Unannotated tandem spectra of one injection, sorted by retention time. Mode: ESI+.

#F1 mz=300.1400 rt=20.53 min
134.9249 (122), 143.1244 (131), 168.1091 (225), 182.1779 (128), 240.0817 (314), 241.0631 (229), 271.2130 (111), 282.1638 (999), 283.2427 (909), 291.2118 (283)

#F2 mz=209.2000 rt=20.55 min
100.1151 (53), 139.1330 (209), 148.9770 (999), 153.1811 (41), 167.1341 (473), 191.0299 (963)

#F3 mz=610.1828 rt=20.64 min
147.0657 (71), 149.0448 (106), 221.0843 (342), 266.9989 (157), 281.0511 (226), 285.0095 (156), 299.0620 (110), 355.0700 (999), 400.9842 (152), 415.0369 (85)

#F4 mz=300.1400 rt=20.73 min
114.1352 (219), 154.9563 (146), 200.2569 (182), 207.2543 (141), 240.1958 (392), 241.1156 (413), 242.1666 (178), 265.2447 (243), 282.3205 (999), 283.1747 (893)

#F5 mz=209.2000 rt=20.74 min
139.0808 (235), 149.0486 (999), 153.1789 (51), 167.0914 (579), 182.1948 (287), 191.0598 (908)

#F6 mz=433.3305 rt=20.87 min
85.0932 (407), 127.1173 (833), 141.1548 (850), 149.0864 (287), 275.0855 (951), 289.0787 (999), 293.2014 (302), 307.2081 (246), 415.2640 (130), 416.2479 (189)

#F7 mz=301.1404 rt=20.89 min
187.1911 (18), 240.2925 (225), 241.1041 (52), 245.1349 (21), 255.1150 (10), 258.9707 (9), 283.1190 (34), 284.2620 (33), 301.1446 (999)

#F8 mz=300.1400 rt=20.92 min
168.0880 (227), 200.2250 (260), 229.0459 (311), 240.2213 (531), 241.1053 (329), 243.0438 (460), 245.2989 (516), 270.1253 (213), 282.2725 (660), 283.2581 (999)

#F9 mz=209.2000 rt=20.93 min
139.0579 (205), 148.9894 (999), 166.9707 (572), 182.1826 (370), 191.1388 (777)

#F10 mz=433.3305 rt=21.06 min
85.0935 (433), 99.0894 (199), 127.1375 (687), 141.0653 (708), 149.0996 (207), 275.0485 (937), 289.0802 (999), 293.1989 (269), 307.1611 (256), 416.2415 (129)

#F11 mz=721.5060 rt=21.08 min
460.0871 (307), 463.5384 (238), 623.2765 (252), 636.4701 (999), 661.3058 (677), 663.5461 (337), 685.5178 (261), 686.5631 (336), 703.3611 (403), 704.3953 (442)

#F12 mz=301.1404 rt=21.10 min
227.2740 (68), 240.2662 (999), 241.0442 (206), 242.0445 (56), 245.1588 (214), 265.2104 (59), 283.1275 (138), 284.1679 (154)

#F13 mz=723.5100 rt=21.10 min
133.0855 (999), 212.9407 (718), 242.9266 (714), 326.8674 (913), 356.3763 (710), 400.1880 (750), 475.4525 (721), 548.5090 (788), 661.6342 (700), 667.9652 (748)

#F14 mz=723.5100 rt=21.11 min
608.4577 (71), 638.0748 (86), 638.9714 (59), 662.8111 (68), 663.4668 (512), 664.4702 (525), 665.2929 (112), 704.5200 (99), 705.4446 (999), 706.4835 (730)

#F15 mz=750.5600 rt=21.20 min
665.1141 (801), 665.9219 (432), 690.3893 (397), 691.4835 (496), 692.3463 (576), 693.2435 (375), 707.6784 (402), 715.6244 (598), 732.6712 (999), 733.4465 (558)

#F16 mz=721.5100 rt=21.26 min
525.2133 (200), 605.9635 (201), 636.7207 (999), 661.3261 (687), 663.2369 (513), 664.0818 (213), 685.4156 (888), 697.1230 (299), 703.7305 (580), 704.6132 (620)

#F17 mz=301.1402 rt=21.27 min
216.1593 (10), 237.2808 (10), 241.0401 (21), 245.1016 (25), 269.2782 (8), 282.2789 (10), 283.1875 (42), 284.1411 (21), 284.8607 (9), 301.1373 (999)

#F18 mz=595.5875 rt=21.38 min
281.2942 (426), 282.0136 (67), 282.2793 (822), 299.3055 (999), 357.1470 (67), 409.1066 (75), 457.3441 (89), 483.3386 (58), 537.4039 (89), 537.5363 (253)

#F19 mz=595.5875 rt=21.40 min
535.3098 (52), 537.5348 (999), 577.4183 (66), 578.3262 (46)

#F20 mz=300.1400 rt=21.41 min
81.0175 (107), 241.0975 (248), 242.2080 (119), 254.1738 (101), 257.1294 (75), 258.8546 (199), 264.0961 (66), 271.1705 (107), 282.1545 (999), 283.3262 (844)

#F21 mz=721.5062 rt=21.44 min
465.2599 (147), 605.2762 (202), 636.4868 (999), 661.1583 (417), 663.2682 (533), 685.5945 (468), 686.4818 (169), 702.8108 (276), 703.7042 (436), 704.6610 (407)

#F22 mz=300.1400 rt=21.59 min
182.1413 (158), 199.1761 (113), 207.2563 (147), 237.1983 (149), 240.0552 (418), 245.2308 (331), 254.3022 (254), 259.0682 (149), 282.2057 (999), 283.2529 (708)

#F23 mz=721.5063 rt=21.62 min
469.3519 (382), 636.2900 (515), 637.0657 (242), 661.2138 (617), 663.2064 (580), 664.1406 (278), 685.6772 (602), 702.5211 (232), 703.5651 (999), 704.5448 (327)

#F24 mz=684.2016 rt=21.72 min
149.0450 (198), 221.0845 (419), 225.0432 (191), 281.0512 (188), 285.0098 (122), 341.0179 (999), 355.0703 (576), 359.0287 (458), 400.9848 (150), 429.0887 (334)

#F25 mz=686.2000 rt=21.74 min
149.0447 (353), 221.0843 (550), 341.0175 (893), 342.0181 (503), 343.0155 (999), 355.0701 (485), 357.0680 (479), 359.0283 (445), 361.0259 (432), 431.0865 (406)

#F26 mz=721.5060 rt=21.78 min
575.5566 (242), 636.3652 (999), 637.0589 (278), 660.8342 (344), 661.4627 (568), 663.3165 (871), 685.5072 (995), 691.8697 (306), 703.5636 (767), 704.3407 (411)

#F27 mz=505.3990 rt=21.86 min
329.2711 (271), 420.0039 (361), 420.9406 (299), 445.2101 (567), 446.0876 (259), 447.1634 (623), 448.2850 (335), 463.1930 (403), 469.1426 (285), 497.0964 (999)

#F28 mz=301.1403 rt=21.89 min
171.0825 (105), 216.0875 (57), 227.1717 (44), 227.9880 (64), 240.1933 (999), 241.0110 (195), 242.0892 (51), 243.0786 (68), 245.1533 (129), 283.1184 (256)

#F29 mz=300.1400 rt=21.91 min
174.1893 (268), 200.1763 (169), 213.0526 (171), 214.8802 (317), 218.0718 (167), 240.9001 (501), 264.1458 (330), 272.2201 (444), 282.2331 (421), 283.1949 (999)

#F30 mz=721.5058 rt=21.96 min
636.3293 (127), 637.1970 (40), 658.1356 (31), 661.4991 (52), 663.3393 (118), 685.4073 (100), 703.0172 (62), 703.8127 (121), 704.6549 (93), 721.5089 (999)

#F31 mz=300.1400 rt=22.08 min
96.9805 (266), 109.0634 (246), 144.1412 (250), 240.1279 (445), 241.0271 (506), 244.9875 (304), 253.1775 (230), 276.2578 (551), 282.3436 (706), 283.2724 (999)

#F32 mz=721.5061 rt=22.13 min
579.4144 (287), 636.4075 (973), 661.3521 (730), 663.4261 (654), 664.3481 (234), 685.4340 (999), 694.6470 (230), 702.4461 (253), 703.4288 (637), 704.4467 (805)

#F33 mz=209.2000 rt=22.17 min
100.1095 (95), 139.1376 (225), 149.0287 (999), 167.0312 (592), 191.0477 (841)

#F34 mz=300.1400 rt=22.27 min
81.0962 (132), 212.1239 (139), 238.2381 (186), 240.0092 (286), 241.1501 (557), 242.2381 (267), 245.1855 (177), 282.2849 (999), 283.2912 (993), 290.7374 (154)

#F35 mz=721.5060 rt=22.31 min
465.2971 (317), 636.5139 (762), 653.3270 (249), 661.4736 (442), 663.3475 (999), 685.4944 (879), 686.4551 (327), 702.8347 (463), 703.6270 (906), 704.5497 (686)

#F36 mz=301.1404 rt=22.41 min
153.2005 (17), 215.2037 (15), 227.2238 (12), 240.2754 (155), 240.9293 (13), 245.0126 (36), 269.2240 (15), 283.1136 (62), 284.0728 (47), 301.1380 (999)

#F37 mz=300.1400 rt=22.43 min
71.9991 (609), 166.9834 (283), 241.1019 (651), 241.9583 (239), 244.1691 (247), 245.1866 (655), 257.1466 (220), 265.1767 (502), 282.1177 (940), 283.1470 (999)

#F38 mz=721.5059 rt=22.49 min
605.8451 (228), 635.8467 (254), 636.5380 (556), 661.5337 (751), 662.8763 (474), 663.6230 (299), 664.3128 (217), 685.5425 (843), 703.4807 (999), 704.4543 (803)

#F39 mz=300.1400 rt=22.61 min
95.1204 (236), 240.1987 (503), 241.0430 (143), 241.9845 (106), 244.2498 (119), 245.1468 (324), 254.2181 (135), 259.0414 (163), 282.2852 (748), 283.2830 (999)

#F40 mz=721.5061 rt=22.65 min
465.1802 (444), 574.5280 (232), 603.2925 (237), 636.5059 (764), 661.1592 (572), 662.0171 (213), 663.2807 (641), 685.4105 (999), 703.5074 (968), 704.4526 (591)

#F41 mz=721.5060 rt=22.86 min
483.2343 (231), 603.1619 (200), 635.8901 (212), 636.5931 (425), 661.5763 (829), 662.7895 (242), 663.6831 (542), 685.5187 (739), 703.5146 (999), 704.5727 (416)

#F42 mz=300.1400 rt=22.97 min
167.9337 (389), 184.0343 (253), 189.0398 (402), 196.1873 (742), 206.1052 (163), 225.2328 (340), 241.0306 (990), 242.0354 (721), 245.1017 (510), 259.0272 (999)

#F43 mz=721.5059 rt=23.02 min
465.4951 (213), 469.3558 (199), 575.4514 (281), 636.4203 (552), 661.5040 (999), 663.4280 (568), 685.5137 (766), 702.8132 (351), 703.6744 (889), 704.4460 (701)

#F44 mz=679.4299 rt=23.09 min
133.0858 (278), 247.2057 (88), 291.2325 (127), 292.2363 (82), 455.1787 (129), 511.2431 (999), 549.3116 (95), 567.3074 (100), 605.3703 (85), 679.4198 (469)

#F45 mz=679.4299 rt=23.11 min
567.2813 (275), 623.2776 (999), 662.5714 (68)

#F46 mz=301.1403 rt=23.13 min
173.1893 (81), 189.1124 (85), 211.0889 (83), 240.2272 (999), 241.1447 (95), 242.0536 (92), 242.9239 (152), 265.1711 (115), 283.1488 (231), 284.0845 (180)

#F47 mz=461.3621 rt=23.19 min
83.0543 (79), 85.1047 (384), 99.1147 (385), 141.1054 (816), 148.9790 (113), 155.0863 (656), 289.0664 (999), 303.0707 (957), 307.1341 (332), 321.1282 (298)

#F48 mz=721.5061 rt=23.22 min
636.2494 (892), 637.0206 (355), 660.9313 (376), 661.7117 (468), 662.8751 (417), 663.5489 (853), 685.4587 (999), 702.7834 (363), 703.5834 (833), 704.4630 (537)

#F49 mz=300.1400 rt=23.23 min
109.0304 (56), 168.0248 (340), 184.0337 (88), 188.0364 (107), 198.1071 (159), 241.0793 (485), 245.2835 (65), 254.8976 (64), 258.9267 (312), 283.1331 (999)

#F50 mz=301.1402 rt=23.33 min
300.9953 (5), 301.0432 (6), 301.0595 (6), 301.0748 (7), 301.1082 (6), 301.1451 (999), 301.2001 (9), 301.2337 (5), 301.2482 (7), 301.2796 (6)

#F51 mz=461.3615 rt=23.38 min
83.1130 (82), 85.1174 (342), 99.0881 (425), 141.1309 (809), 149.0587 (100), 155.1882 (606), 289.0708 (999), 303.1248 (806), 307.1465 (377), 321.2076 (288)

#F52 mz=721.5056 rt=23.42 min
465.3245 (249), 469.3295 (255), 636.2785 (537), 661.3109 (585), 662.6348 (272), 663.4335 (701), 685.3819 (908), 702.7065 (481), 703.7280 (999), 704.5203 (527)

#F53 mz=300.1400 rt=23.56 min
111.0560 (141), 184.2228 (257), 189.2114 (188), 210.0294 (153), 236.2545 (128), 242.8648 (110), 245.2413 (176), 258.1694 (178), 282.3526 (999), 283.3111 (553)

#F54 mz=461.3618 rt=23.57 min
85.0630 (414), 99.0618 (459), 113.1077 (82), 141.0617 (834), 148.9659 (113), 155.0764 (613), 289.0652 (999), 303.0743 (926), 307.1380 (432), 321.1135 (351)

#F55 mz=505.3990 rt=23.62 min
267.0394 (160), 375.1349 (161), 419.9065 (170), 445.3122 (214), 447.0654 (408), 469.4265 (166), 487.3563 (728), 488.3290 (276), 497.1448 (656), 505.3952 (999)

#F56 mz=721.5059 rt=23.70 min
636.3027 (84), 637.0005 (34), 661.4043 (108), 663.3442 (90), 685.0145 (23), 685.6312 (107), 702.6186 (48), 703.5906 (121), 704.5302 (83), 721.4972 (999)

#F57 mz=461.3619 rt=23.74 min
83.1028 (89), 85.0787 (384), 99.0823 (430), 141.0821 (840), 149.0557 (130), 155.1626 (609), 289.0523 (999), 303.2378 (673), 307.1950 (395), 321.1520 (293)

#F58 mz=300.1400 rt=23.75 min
127.1449 (109), 215.1732 (242), 236.1067 (216), 240.0880 (461), 241.1749 (80), 245.1602 (694), 256.2492 (226), 258.1530 (449), 282.3181 (638), 283.2451 (999)

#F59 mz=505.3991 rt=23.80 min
253.1440 (359), 419.9236 (146), 420.9432 (145), 445.1483 (324), 447.3434 (160), 487.4830 (311), 488.3461 (402), 493.9756 (99), 496.7695 (999), 497.5890 (152)

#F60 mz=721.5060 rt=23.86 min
107.9669 (234), 161.0439 (207), 379.2905 (207), 440.4961 (210), 465.1217 (210), 519.1393 (222), 551.3339 (228), 559.3722 (209), 579.7775 (223), 667.4800 (999)

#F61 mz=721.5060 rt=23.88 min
595.4172 (174), 635.9166 (232), 636.5305 (377), 660.2442 (194), 661.4388 (386), 663.4875 (662), 685.5624 (999), 703.0170 (726), 703.7758 (855), 704.5728 (427)

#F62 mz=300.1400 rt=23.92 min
106.1013 (111), 123.0053 (95), 225.2537 (228), 240.1082 (999), 245.0951 (182), 257.2213 (417), 258.2676 (139), 264.0587 (62), 283.2588 (844)

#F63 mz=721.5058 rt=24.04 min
154.8220 (227), 163.8994 (216), 221.2664 (219), 228.2157 (229), 384.3629 (219), 396.3459 (220), 520.4103 (223), 589.5690 (238), 667.4821 (999), 715.9481 (241)

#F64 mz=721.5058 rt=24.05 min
469.3136 (228), 594.7045 (416), 636.3846 (605), 637.2063 (220), 661.3691 (726), 663.3597 (832), 685.4506 (902), 702.6385 (342), 703.5796 (999), 704.5693 (611)

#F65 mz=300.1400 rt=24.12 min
114.1208 (145), 211.1299 (191), 213.0573 (131), 230.1470 (121), 239.9879 (220), 241.1156 (692), 244.8111 (511), 276.7608 (301), 281.2941 (126), 283.2188 (999)

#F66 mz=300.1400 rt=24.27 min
84.0849 (350), 130.0574 (181), 139.0199 (211), 170.9548 (304), 241.2626 (279), 241.9599 (156), 245.1905 (333), 258.2495 (166), 282.3350 (625), 283.1969 (999)

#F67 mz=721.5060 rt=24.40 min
594.3862 (322), 595.4658 (411), 636.2595 (391), 661.4430 (999), 662.7810 (218), 663.5889 (634), 685.5694 (550), 702.5734 (303), 703.6218 (836), 704.5685 (484)

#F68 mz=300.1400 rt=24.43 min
167.9308 (890), 170.9172 (396), 181.1531 (720), 182.0017 (305), 240.0151 (838), 242.2341 (735), 244.0959 (999), 245.1225 (610), 266.0751 (290), 281.2297 (500)

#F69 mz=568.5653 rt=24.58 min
283.2381 (48), 284.2640 (150), 285.2606 (21), 311.2547 (130), 312.2924 (85), 313.3319 (9), 550.1715 (8), 551.3654 (14), 568.5590 (999)

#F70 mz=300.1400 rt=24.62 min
126.0271 (210), 170.9833 (45), 212.1325 (141), 231.8689 (260), 239.9823 (106), 241.1213 (91), 242.0310 (41), 245.2086 (237), 256.1876 (111), 283.2236 (999)

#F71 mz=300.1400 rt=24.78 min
137.0974 (415), 167.9728 (246), 240.0902 (263), 243.7765 (183), 247.1949 (225), 256.2151 (301), 264.2577 (351), 265.2075 (169), 282.1495 (999), 283.2886 (755)

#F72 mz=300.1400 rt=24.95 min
97.1031 (150), 100.0226 (89), 123.0634 (150), 168.1670 (291), 176.1569 (129), 241.0173 (372), 243.2461 (173), 264.3082 (324), 282.3158 (999), 283.2036 (808)

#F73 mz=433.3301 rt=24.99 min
127.0679 (774), 141.0728 (795), 148.9645 (198), 275.0823 (999), 289.0335 (939), 293.1717 (282), 307.2668 (281), 320.9414 (87), 415.2147 (112), 416.3338 (153)

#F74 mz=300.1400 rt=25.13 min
95.0102 (178), 111.9908 (163), 182.2035 (141), 199.1033 (344), 240.1344 (665), 245.0573 (999), 264.1363 (126), 268.1658 (383), 282.2726 (394), 283.1245 (994)

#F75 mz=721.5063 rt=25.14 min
291.2652 (192), 308.2958 (999), 309.2966 (746), 326.3065 (238), 397.2738 (391), 458.3365 (195), 469.2030 (381), 595.3342 (317), 667.4753 (213), 703.6911 (202)

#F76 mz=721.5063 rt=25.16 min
397.2823 (243), 454.4769 (160), 469.0746 (89), 595.3732 (248), 636.4648 (206), 661.4636 (188), 685.2661 (152), 702.6954 (643), 703.6973 (999), 704.4973 (179)

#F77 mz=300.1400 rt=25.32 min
151.9281 (223), 177.1217 (493), 195.1066 (236), 198.9402 (603), 241.0740 (440), 245.1380 (345), 265.1035 (160), 282.3079 (999), 283.2092 (336), 283.9302 (481)

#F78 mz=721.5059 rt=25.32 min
308.2948 (392), 309.3026 (192), 371.1657 (240), 397.2754 (999), 469.1949 (923), 592.9999 (250), 595.3389 (742), 622.1902 (186), 667.4788 (336), 706.9321 (192)

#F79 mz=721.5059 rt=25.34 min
397.2593 (456), 469.2951 (191), 594.6562 (107), 595.3959 (797), 636.5984 (225), 661.4214 (321), 663.3743 (268), 702.7562 (546), 703.6831 (999), 704.6776 (349)

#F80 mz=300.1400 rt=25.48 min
106.0572 (204), 159.0922 (129), 168.1673 (173), 171.0381 (95), 240.1774 (316), 240.8698 (175), 242.2835 (267), 244.1234 (138), 282.2318 (999), 283.1510 (282)

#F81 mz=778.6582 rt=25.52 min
731.6880 (48), 743.6337 (999), 760.6795 (133), 761.6214 (364)

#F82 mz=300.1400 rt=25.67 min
188.2062 (194), 198.9201 (156), 211.2098 (140), 212.2602 (122), 213.0300 (192), 240.9038 (375), 252.2162 (132), 256.2631 (112), 282.0554 (332), 283.1117 (999)

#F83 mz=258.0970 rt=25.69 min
99.1093 (291), 138.1333 (205), 172.1689 (143), 198.1336 (860), 199.0941 (238), 211.1932 (157), 222.2689 (218), 230.2478 (310), 240.2571 (904), 241.2459 (999)

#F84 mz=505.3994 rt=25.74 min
253.0454 (335), 269.0735 (141), 387.1714 (92), 420.0662 (110), 445.2797 (103), 469.4442 (92), 487.3465 (317), 488.3642 (246), 496.9901 (380), 505.4058 (999)

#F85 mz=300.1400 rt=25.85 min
80.9065 (100), 106.0609 (100), 171.0092 (332), 181.9955 (89), 215.0944 (76), 219.0943 (242), 240.1594 (90), 245.2860 (250), 256.1606 (80), 283.2514 (999)

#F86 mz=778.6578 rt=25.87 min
731.7311 (51), 743.6290 (999), 760.8234 (194), 761.6517 (306)

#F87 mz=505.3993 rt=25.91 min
253.0503 (420), 420.0645 (173), 445.0899 (233), 446.1728 (146), 447.3611 (339), 487.2615 (427), 488.2690 (219), 496.9070 (548), 497.6982 (107), 505.3953 (999)

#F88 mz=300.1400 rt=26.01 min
156.1754 (472), 210.1738 (89), 228.2401 (182), 240.1929 (176), 245.3021 (957), 247.0246 (89), 258.1551 (299), 259.1546 (128), 283.2765 (999)

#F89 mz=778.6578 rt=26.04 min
507.5428 (43), 731.5995 (51), 743.0233 (99), 743.6962 (999), 760.6742 (181), 761.6833 (412)

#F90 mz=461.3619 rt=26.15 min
83.0478 (84), 85.0826 (403), 99.0664 (472), 141.0907 (877), 148.9728 (152), 155.0988 (706), 289.0650 (999), 303.0694 (895), 307.1200 (446), 321.1299 (385)

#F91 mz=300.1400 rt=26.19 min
168.0817 (161), 171.0761 (212), 211.0746 (205), 240.1272 (363), 245.1478 (814), 254.2305 (116), 257.8927 (345), 259.1280 (162), 271.0650 (108), 283.2807 (999)

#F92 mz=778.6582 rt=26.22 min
507.4792 (45), 731.5294 (69), 743.6017 (999), 760.7391 (199), 761.5932 (394), 778.6562 (514)

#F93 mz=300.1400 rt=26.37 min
153.1138 (186), 156.0871 (494), 214.8035 (115), 226.1468 (122), 240.1130 (272), 245.2261 (999), 255.0770 (213), 268.1466 (381), 282.1685 (174), 283.3435 (862)

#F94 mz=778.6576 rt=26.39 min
507.4913 (74), 521.4382 (54), 731.6817 (51), 743.6383 (999), 760.8428 (162), 761.6705 (296)

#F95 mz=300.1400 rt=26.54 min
168.0973 (526), 206.0500 (674), 225.0959 (250), 240.0598 (821), 240.8593 (556), 254.2315 (280), 258.2621 (471), 281.2227 (438), 282.2227 (999), 297.1778 (221)

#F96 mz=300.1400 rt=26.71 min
109.0207 (87), 128.8812 (287), 188.0236 (129), 213.0344 (292), 215.0218 (332), 245.2846 (289), 255.2017 (113), 259.1058 (153), 282.0678 (289), 283.3518 (999)

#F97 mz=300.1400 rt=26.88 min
107.9505 (84), 178.1914 (106), 212.0067 (46), 241.2738 (93), 244.1149 (136), 245.1542 (756), 259.0310 (124), 282.1955 (999), 283.2967 (652)

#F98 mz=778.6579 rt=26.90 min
731.7765 (62), 743.5974 (999), 760.8286 (199), 761.6456 (367)

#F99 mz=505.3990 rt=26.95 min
253.0549 (999), 267.1763 (130), 269.0246 (142), 445.2038 (199), 447.1375 (393), 448.1967 (86), 469.2664 (121), 487.4191 (636), 488.2101 (196), 496.9288 (516)

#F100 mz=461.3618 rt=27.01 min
83.0236 (90), 85.0601 (386), 99.0542 (470), 141.0393 (891), 148.9867 (127), 155.0748 (601), 289.0878 (999), 303.0711 (959), 307.1046 (400), 321.1587 (327)

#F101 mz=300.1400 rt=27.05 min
168.0306 (194), 195.0203 (177), 205.1618 (266), 240.2780 (124), 241.1395 (92), 245.1787 (477), 259.2239 (280), 281.2688 (850), 282.2652 (601), 283.1604 (999)

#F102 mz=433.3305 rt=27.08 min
85.1189 (506), 127.0892 (764), 141.1373 (844), 149.0018 (231), 275.0692 (999), 289.1422 (943), 293.1383 (236), 307.1973 (271), 320.8878 (97), 416.3726 (161)

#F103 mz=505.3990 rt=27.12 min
252.9951 (999), 271.2059 (138), 419.8879 (124), 445.4612 (221), 463.2613 (119), 469.4244 (169), 477.4773 (109), 487.4232 (744), 488.5034 (223), 496.9980 (575)

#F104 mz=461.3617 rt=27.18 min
99.1178 (488), 141.1242 (810), 148.9752 (120), 155.1337 (594), 289.0881 (999), 303.2569 (751), 307.1572 (458), 321.1683 (294), 401.0806 (48), 443.2701 (68)

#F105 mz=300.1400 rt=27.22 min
171.0095 (161), 221.2719 (174), 223.1927 (236), 240.2991 (740), 240.9398 (212), 245.1113 (555), 272.0184 (414), 281.1970 (84), 282.2195 (881), 283.3014 (999)

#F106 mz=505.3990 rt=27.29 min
252.9929 (999), 253.9467 (208), 268.9258 (227), 387.1460 (174), 445.3170 (160), 447.2968 (425), 469.3480 (174), 487.4691 (496), 488.3403 (405), 496.9276 (498)

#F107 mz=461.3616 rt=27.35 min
85.1021 (428), 99.0740 (473), 141.0862 (806), 148.9560 (117), 155.0946 (624), 289.0488 (999), 303.0802 (899), 307.1829 (362), 321.1726 (270), 443.3918 (87)

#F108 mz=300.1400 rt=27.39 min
100.1306 (508), 171.1933 (225), 201.0666 (214), 227.1662 (200), 240.2438 (256), 241.1719 (332), 242.9186 (89), 282.2338 (89), 283.1878 (999)

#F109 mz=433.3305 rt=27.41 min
85.1050 (498), 99.0729 (242), 127.0957 (772), 141.1372 (946), 149.0943 (236), 275.1595 (999), 289.1140 (976), 293.1325 (260), 307.1924 (202), 416.3437 (192)

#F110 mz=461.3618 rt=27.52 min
99.1054 (536), 113.1334 (98), 141.1144 (903), 149.0780 (132), 155.1001 (687), 289.1473 (999), 303.1006 (958), 307.2019 (445), 321.2922 (294), 443.3666 (84)

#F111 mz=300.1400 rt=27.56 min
106.0896 (76), 153.1927 (32), 173.1396 (39), 178.1613 (180), 183.1054 (125), 213.1022 (56), 240.0301 (166), 245.1463 (137), 282.9485 (305), 300.1406 (999)

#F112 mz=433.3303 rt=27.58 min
85.1161 (458), 99.0477 (239), 127.0846 (765), 141.0981 (784), 148.9792 (290), 275.1560 (981), 289.1125 (999), 293.1490 (280), 307.2496 (280), 416.3234 (193)

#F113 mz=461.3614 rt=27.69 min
85.0902 (364), 99.0711 (389), 141.0510 (732), 148.9870 (140), 155.0767 (564), 289.0351 (999), 303.1133 (694), 307.1443 (370), 321.0966 (296), 443.2511 (68)

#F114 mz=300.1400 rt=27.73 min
106.0903 (48), 109.1076 (147), 152.1638 (92), 171.2051 (105), 213.2498 (150), 226.2398 (378), 245.0106 (401), 255.0800 (48), 282.2587 (999), 283.2570 (378)

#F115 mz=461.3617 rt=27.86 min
83.1124 (85), 85.0864 (427), 99.0919 (500), 141.0935 (823), 149.1228 (140), 155.1210 (623), 289.0972 (999), 303.1037 (862), 307.1621 (398), 321.1751 (351)

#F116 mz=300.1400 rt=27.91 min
111.0396 (171), 169.1940 (113), 239.9645 (146), 245.0889 (379), 265.1406 (229), 282.2881 (522), 283.3115 (999)

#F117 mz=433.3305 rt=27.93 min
85.0968 (383), 99.0478 (176), 127.0777 (659), 141.1378 (744), 149.0218 (236), 275.0733 (948), 289.0808 (999), 293.2357 (223), 307.2058 (202), 416.2315 (226)

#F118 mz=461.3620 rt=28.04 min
85.1220 (495), 99.0704 (553), 141.1106 (900), 148.9959 (127), 155.0923 (767), 289.1697 (999), 303.0794 (991), 307.1702 (491), 321.2328 (379), 443.2938 (118)

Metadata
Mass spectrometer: LTQ Velos ETD
Method: LC-MS/MS lipidomics, positive mode
Run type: blank
Dataset: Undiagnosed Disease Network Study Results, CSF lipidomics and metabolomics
